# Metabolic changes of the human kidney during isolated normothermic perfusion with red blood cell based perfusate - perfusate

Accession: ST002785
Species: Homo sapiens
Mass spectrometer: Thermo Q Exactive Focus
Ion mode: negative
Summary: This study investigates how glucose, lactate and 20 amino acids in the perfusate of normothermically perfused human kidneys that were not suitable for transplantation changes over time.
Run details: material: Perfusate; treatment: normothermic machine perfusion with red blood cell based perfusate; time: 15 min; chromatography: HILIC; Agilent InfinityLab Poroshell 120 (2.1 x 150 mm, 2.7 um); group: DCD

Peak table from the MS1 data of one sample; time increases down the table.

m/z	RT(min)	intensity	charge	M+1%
247.171	1.49	9.9e4	-	-
195.139	1.49	9.5e4	-	-
463.342	1.49	8.7e4	-	-
244.137	1.49	8.1e4	-	-
155.108	1.49	7.6e4	-	-
249.151	1.49	7.4e4	-	-
137.024	1.49	7.1e4	-	-
577.483	1.49	6.4e4	-	-
371.243	1.49	6.4e4	-	-
185.996	1.49	6.0e4	-	-
313.165	1.49	5.0e4	-	-
127.040	1.49	4.9e4	-	-
273.134	1.49	4.3e4	-	-
197.155	1.50	2.6e5	-	-
246.117	1.50	2.5e5	-	-
539.432	1.50	2.2e5	1	32
213.150	1.50	2.0e5	-	-
447.348	1.50	1.8e5	-	-
295.227	1.50	1.7e5	-	-
399.348	1.50	1.7e5	-	-
257.176	1.50	1.6e5	-	-
243.196	1.50	1.5e5	-	-
183.139	1.50	1.4e5	-	-
449.364	1.50	1.4e5	-	-
495.405	1.50	1.2e5	-	-
201.149	1.50	1.2e5	-	-
493.389	1.50	1.2e5	-	-
517.390	1.50	1.1e5	-	-
389.137	1.50	9.3e4	-	-
185.082	1.50	9.1e4	-	-
211.098	1.50	8.8e4	-	-
239.165	1.50	8.6e4	-	-
439.343	1.50	8.5e4	-	-
236.105	1.50	8.4e4	-	-
397.479	1.50	8.4e4	-	-
173.082	1.50	8.3e4	-	-
231.160	1.50	8.0e4	-	-
309.156	1.50	7.9e4	-	-
173.118	1.50	7.9e4	-	-
183.103	1.50	7.4e4	-	-
243.124	1.50	7.3e4	-	-
243.160	1.50	6.8e4	-	-
348.104	1.50	6.4e4	-	-
117.056	1.50	6.2e4	-	-
263.319	1.50	5.8e4	-	-
391.285	1.50	5.7e4	-	-
423.348	1.50	5.5e4	-	-
327.217	1.50	5.3e4	-	-
271.191	1.50	4.8e4	-	-
283.155	1.50	4.6e4	-	-
167.071	1.50	4.3e4	-	-
467.375	1.50	2.7e5	-	-
445.332	1.50	2.4e5	1	26
329.233	1.50	2.0e5	-	-
537.416	1.50	1.8e5	-	-
287.222	1.50	1.6e5	-	-
465.359	1.50	1.3e5	-	-
146.908	1.50	1.3e5	-	-
221.082	1.50	1.2e5	-	-
183.015	1.50	1.2e5	-	-
75.009	1.50	1.2e5	-	-
325.201	1.50	1.1e5	-	-
343.212	1.50	1.1e5	-	-
229.144	1.50	8.5e4	-	-
221.154	1.50	7.9e4	-	-
155.071	1.50	7.9e4	-	-
521.422	1.50	7.4e4	-	-
491.374	1.50	7.4e4	-	-
147.066	1.50	6.9e4	-	-
173.072	1.50	6.7e4	-	-
285.171	1.50	4.2e4	-	-
288.075	1.51	1.4e5	-	-
370.061	1.51	9.8e4	-	-
308.061	1.51	9.0e4	-	-
430.194	1.51	6.7e4	-	-
306.014	1.51	5.2e4	-	-
150.056	1.51	7.6e4	-	-
168.050	1.51	5.9e4	-	-
227.059	1.51	4.4e4	-	-
131.010	1.51	4.1e4	-	-
99.006	1.52	1.3e5	-	-
96.976	1.52	8.7e4	-	-
98.972	1.52	6.4e4	-	-
143.144	1.52	5.5e4	-	-
123.012	1.52	4.1e4	-	-
143.155	1.52	2.6e5	-	-
125.900	1.52	9.2e4	-	-
355.166	1.52	8.4e4	-	-
199.098	1.52	6.6e4	-	-
555.154	1.52	6.6e4	-	-
235.974	1.53	7.5e4	-	-
123.989	1.53	7.0e4	-	-
261.134	1.53	3.1e4	-	-
143.062	1.54	2.5e5	-	-
332.084	1.54	9.6e4	-	-
438.138	1.54	5.8e4	-	-
204.078	1.54	3.7e4	-	-
108.996	1.54	2.8e5	-	-
114.020	1.54	4.4e4	-	-
181.917	1.54	4.0e4	-	-
217.003	1.55	3.1e4	-	-
186.077	1.55	9.0e4	-	-
83.025	1.55	5.2e4	-	-
145.098	1.55	4.3e4	-	-
156.991	1.56	2.6e5	-	-
136.863	1.56	1.5e5	-	-
125.900	1.56	1.2e5	-	-
247.990	1.56	1.1e5	-	-
137.036	1.56	1.1e5	-	-
159.869	1.56	7.6e4	-	-
240.064	1.56	6.2e4	-	-
173.009	1.56	6.1e4	-	-
167.057	1.56	5.6e4	-	-
73.971	1.56	3.3e4	-	-
147.947	1.57	6.9e4	-	-
304.079	1.57	6.3e4	-	-
235.953	1.57	4.9e4	-	-
127.897	1.57	4.8e4	-	-
169.025	1.57	4.3e4	-	-
214.047	1.57	4.2e4	-	-
283.078	1.57	3.0e4	-	-
179.918	1.57	7.7e4	-	-
149.945	1.57	3.7e4	-	-
123.027	1.58	4.5e4	-	-
156.912	1.59	4.5e4	-	-
153.992	1.60	3.4e4	-	-
232.979	1.60	4.9e4	-	-
241.063	1.60	4.0e4	-	-
169.850	1.60	3.6e4	-	-
243.135	1.60	3.4e4	-	-
287.223	1.61	1.8e5	1	17
368.082	1.61	1.6e5	-	-
188.137	1.61	1.4e5	-	-
428.103	1.61	8.3e4	-	-
201.822	1.61	4.8e4	-	-
398.486	1.61	4.3e4	-	-
309.156	1.61	4.2e4	-	-
187.061	1.61	3.1e4	-	-
239.096	1.61	1.9e5	-	-
189.113	1.61	1.2e5	-	-
92.034	1.61	8.2e4	-	-
438.138	1.61	7.5e4	-	-
343.025	1.61	6.9e4	-	-
241.085	1.61	5.0e4	-	-
301.060	1.61	4.0e4	-	-
309.205	1.61	3.7e4	-	-
199.824	1.61	3.6e4	-	-
111.000	1.61	3.4e4	-	-
167.852	1.61	3.1e4	-	-
359.047	1.61	3.0e4	-	-
113.097	1.62	9.6e4	-	-
85.029	1.62	6.2e4	-	-
95.025	1.62	3.5e4	-	-
316.075	1.62	3.0e4	-	-
143.991	1.62	3.0e4	-	-
101.024	1.62	1.4e5	-	-
241.106	1.62	1.2e5	-	-
319.212	1.62	3.8e4	-	-
257.139	1.62	3.2e4	-	-
255.090	1.62	3.0e4	-	-
155.035	1.62	3.0e4	-	-
242.176	1.63	2.2e5	1	14
329.233	1.63	1.7e5	1	20
176.817	1.63	1.3e5	-	-
180.813	1.63	9.7e4	-	-
259.028	1.63	7.1e4	-	-
223.020	1.63	6.0e4	-	-
215.092	1.63	4.5e4	-	-
163.077	1.63	3.9e4	-	-
343.212	1.63	3.7e4	-	-
446.189	1.63	3.7e4	-	-
172.106	1.63	3.3e4	-	-
387.097	1.63	3.3e4	-	-
178.815	1.64	2.2e5	-	-
113.022	1.64	1.2e5	-	-
268.031	1.64	8.0e4	-	-
211.097	1.64	3.7e4	-	-
197.031	1.64	3.3e4	-	-
167.983	1.64	3.2e4	-	-
236.971	1.64	9.6e4	-	-
181.009	1.64	8.3e4	-	-
164.057	1.64	5.9e4	-	-
300.094	1.64	4.0e4	-	-
262.006	1.64	3.4e4	-	-
115.004	1.65	1.7e5	-	-
180.999	1.65	5.6e4	-	-
127.001	1.65	2.3e5	-	-
129.019	1.65	1.9e5	-	-
105.019	1.65	6.0e4	-	-
143.022	1.65	5.9e4	-	-
103.040	1.66	1.8e5	-	-
142.918	1.66	5.1e4	-	-
168.999	1.66	4.3e4	-	-
116.072	1.66	4.2e4	-	-
145.087	1.66	3.5e4	-	-
234.976	1.66	2.3e5	-	-
101.981	1.67	4.1e4	-	-
169.017	1.68	2.7e5	-	-
360.115	1.68	9.3e4	-	-
254.961	1.68	4.1e4	-	-
267.233	1.68	3.1e4	-	-
292.115	1.68	3.1e4	-	-
174.059	1.68	5.2e4	-	-
135.047	1.69	6.3e4	-	-
148.970	1.69	3.1e4	-	-
244.897	1.69	4.0e4	-	-
186.973	1.69	3.3e4	-	-
119.069	1.70	3.7e4	-	-
121.039	1.71	1.0e5	-	-
254.015	1.71	7.4e4	-	-
190.859	1.71	1.3e5	-	-
217.878	1.71	6.1e4	-	-
161.913	1.72	2.7e5	-	-
192.856	1.72	8.2e4	-	-
247.892	1.72	6.3e4	-	-
214.022	1.72	4.7e4	-	-
105.019	1.74	5.0e4	-	-
162.913	1.74	3.4e4	-	-
213.784	1.74	3.9e4	-	-
218.876	1.75	2.6e5	-	-
143.868	1.75	3.6e4	-	-
143.062	1.75	2.0e5	1	11
220.873	1.75	8.9e4	-	-
344.037	1.75	5.7e4	-	-
235.809	1.75	5.7e4	-	-
140.920	1.75	4.5e4	-	-
404.058	1.75	3.4e4	-	-
230.869	1.75	3.4e4	-	-
167.837	1.77	1.4e5	-	-
171.832	1.77	9.5e4	-	-
178.844	1.77	9.2e4	-	-
195.851	1.77	4.1e4	-	-
193.854	1.77	1.6e5	-	-
233.811	1.77	4.9e4	-	-
237.805	1.77	3.4e4	-	-
143.143	1.78	4.0e4	-	-
180.842	1.78	8.4e4	-	-
137.072	1.78	3.9e4	-	-
140.009	1.78	3.4e4	-	-
200.859	1.78	3.3e4	-	-
161.072	1.79	4.0e4	-	-
169.834	1.80	1.5e5	-	-
211.096	1.81	3.2e4	-	-
139.017	1.81	3.0e4	-	-
229.119	1.82	7.0e4	-	-
131.061	1.82	3.6e4	-	-
333.131	1.82	3.3e4	-	-
208.921	1.83	6.8e4	-	-
194.093	1.83	5.7e4	-	-
163.008	1.83	4.8e4	-	-
215.138	1.83	4.3e4	-	-
208.789	1.83	3.3e4	-	-
432.151	1.83	4.0e4	-	-
143.153	1.84	2.2e5	-	-
153.868	1.84	1.1e5	-	-
125.900	1.85	5.0e4	-	-
138.890	1.86	9.1e4	-	-
155.866	1.86	7.7e4	-	-
192.911	1.86	7.2e4	-	-
235.120	1.86	6.2e4	-	-
259.936	1.87	3.1e4	-	-
161.108	1.87	1.1e5	-	-
417.159	1.87	5.5e4	-	-
192.078	1.87	3.7e4	-	-
143.063	1.88	1.8e5	1	11
433.087	1.88	3.4e4	-	-
343.025	1.88	3.0e4	-	-
210.088	1.88	1.3e5	-	-
134.852	1.88	3.7e4	-	-
134.080	1.88	3.1e4	-	-
147.056	1.90	3.1e4	-	-
179.902	1.90	3.8e4	-	-
141.924	1.90	3.3e4	-	-
177.905	1.91	5.9e4	-	-
124.984	1.91	1.0e5	-	-
201.906	1.91	6.9e4	-	-
407.033	1.91	6.7e4	-	-
217.854	1.91	6.5e4	-	-
199.035	1.91	6.0e4	-	-
176.884	1.91	5.3e4	-	-
117.983	1.91	4.9e4	-	-
258.991	1.91	4.4e4	-	-
392.137	1.91	3.9e4	-	-
381.016	1.91	3.6e4	-	-
168.857	1.91	3.5e4	-	-
136.878	1.91	3.2e4	-	-
171.066	1.91	3.2e4	-	-
166.860	1.91	3.0e4	-	-
216.854	1.92	2.4e5	-	-
152.939	1.92	6.1e4	-	-
197.038	1.92	5.9e4	-	-
254.997	1.92	5.6e4	-	-
186.973	1.92	4.2e4	-	-
202.960	1.92	3.4e4	-	-
131.944	1.92	2.4e5	-	-
113.926	1.92	1.2e5	-	-
253.111	1.92	6.8e4	-	-
99.926	1.92	5.8e4	-	-
338.068	1.92	4.9e4	-	-
344.037	1.92	4.5e4	-	-
232.979	1.92	4.3e4	-	-
212.002	1.92	4.2e4	-	-
219.058	1.92	3.1e4	-	-
279.961	1.92	3.1e4	-	-
230.013	1.93	2.4e5	-	-
143.062	1.93	2.1e5	-	-
336.071	1.93	1.2e5	-	-
241.085	1.93	6.0e4	-	-
174.887	1.94	1.3e5	-	-
176.984	1.94	7.0e4	-	-
256.994	1.94	7.0e4	-	-
179.057	1.94	5.5e4	-	-
135.047	1.94	4.9e4	-	-
133.924	1.94	4.6e4	-	-
307.114	1.94	3.8e4	-	-
235.974	1.94	3.7e4	-	-
206.163	1.94	3.4e4	-	-
100.933	1.95	2.8e5	-	-
156.001	1.95	2.3e5	-	-
128.950	1.95	1.3e5	-	-
166.023	1.95	1.0e5	-	-
151.043	1.95	7.5e4	-	-
151.061	1.95	4.9e4	-	-
76.970	1.95	4.4e4	-	-
301.128	1.95	4.1e4	-	-
310.208	1.95	3.5e4	-	-
202.070	1.95	3.2e4	-	-
297.153	1.96	2.0e5	-	-
430.194	1.96	1.6e5	1	22
120.035	1.96	1.1e5	-	-
199.064	1.96	8.1e4	-	-
280.070	1.96	5.0e4	-	-
168.999	1.96	5.7e4	-	-
204.129	1.96	5.6e4	-	-
249.099	1.96	4.6e4	-	-
261.077	1.96	4.1e4	-	-
101.934	1.96	3.7e4	-	-
213.964	1.97	1.7e5	-	-
118.969	1.97	9.0e4	-	-
185.049	1.97	6.0e4	-	-
223.020	1.97	3.1e4	-	-
158.049	1.98	1.6e5	-	-
236.096	1.98	1.2e5	-	-
180.033	1.98	8.2e4	-	-
197.060	1.98	7.5e4	-	-
224.077	1.98	6.1e4	-	-
207.012	1.98	6.0e4	-	-
173.990	1.98	3.3e4	-	-
238.093	1.98	3.0e4	-	-
222.080	1.98	1.7e5	-	-
143.060	1.98	1.7e5	-	-
326.187	1.98	1.0e5	-	-
255.091	1.98	8.9e4	-	-
217.034	1.98	5.6e4	-	-
88.004	1.98	3.8e4	-	-
227.041	1.98	3.8e4	-	-
422.116	1.98	3.7e4	-	-
236.971	1.98	3.6e4	-	-
210.931	1.98	3.6e4	-	-
163.113	1.98	3.3e4	-	-
160.046	1.99	6.3e4	-	-
194.049	1.99	4.5e4	-	-
96.977	1.99	3.1e4	-	-
305.248	1.99	1.7e5	-	-
171.012	1.99	1.2e5	-	-
192.990	1.99	1.1e5	-	-
339.326	1.99	7.6e4	-	-
395.389	1.99	7.3e4	-	-
399.221	1.99	7.1e4	-	-
381.373	1.99	6.6e4	-	-
136.028	1.99	6.2e4	-	-
341.206	1.99	5.2e4	-	-
353.342	1.99	4.9e4	-	-
353.200	1.99	4.8e4	-	-
302.066	1.99	4.6e4	-	-
266.089	1.99	3.9e4	-	-
375.221	2.00	2.6e5	-	-
315.209	2.00	2.5e5	1	23
301.217	2.00	2.3e5	-	-
367.358	2.00	1.9e5	1	24
339.209	2.00	1.5e5	-	-
307.264	2.00	1.0e5	-	-
343.266	2.00	9.6e4	-	-
309.280	2.00	9.2e4	-	-
570.351	2.00	8.1e4	-	-
131.957	2.00	6.4e4	-	-
449.362	2.00	5.8e4	-	-
337.192	2.00	5.6e4	-	-
295.264	2.00	5.4e4	-	-
270.088	2.00	5.3e4	-	-
132.942	2.00	5.1e4	-	-
329.248	2.00	4.9e4	-	-
228.963	2.00	3.5e4	-	-
192.034	2.00	3.4e4	-	-
162.020	2.00	3.3e4	-	-
252.127	2.00	3.0e4	-	-
341.222	2.00	1.6e5	-	-
365.267	2.00	1.3e5	-	-
344.286	2.00	1.1e5	-	-
329.269	2.00	9.6e4	-	-
